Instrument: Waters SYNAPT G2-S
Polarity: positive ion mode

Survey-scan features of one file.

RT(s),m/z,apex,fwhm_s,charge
874,635.292,4.3e2,2,-
874,284.328,6.0e2,2,-
874,799.399,5.1e2,2,-
874,905.454,6.3e2,2,-
874,671.314,5.4e2,2,-
874,702.299,4.9e2,2,-
874,789.393,4.6e2,3,-
875,706.329,6.2e2,10,-
875,772.342,6.0e2,18,-
875,647.298,5.2e2,6,-
875,777.366,4.9e2,3,-
875,761.378,4.7e2,5,-
875,719.315,4.2e2,4,-
875,302.102,7.4e2,2,-
875,564.261,7.0e2,18,-
875,675.306,5.5e2,14,-
875,856.425,4.7e2,4,-
875,834.225,4.5e2,6,-
875,551.248,4.4e2,3,-
875,604.269,6.5e2,3,-
875,422.188,6.3e2,30,-
875,524.218,5.9e2,3,-
875,515.208,5.0e2,6,-
875,599.227,4.5e2,7,-
876,739.369,7.9e2,3,-
876,480.210,4.4e2,4,-
876,773.339,4.4e2,3,-
876,573.230,4.3e2,3,-
876,537.258,6.5e2,9,-
876,779.375,4.4e2,2,-
876,799.383,6.5e2,6,-
876,444.168,5.6e2,3,-
877,446.128,8.0e2,15,-
877,680.334,6.1e2,4,-
877,329.107,5.1e2,2,-
877,895.440,4.5e2,1,-
877,856.369,6.0e2,5,-
877,834.422,4.4e2,3,-
877,994.487,4.2e2,3,-
877,1030.508,5.7e2,3,-
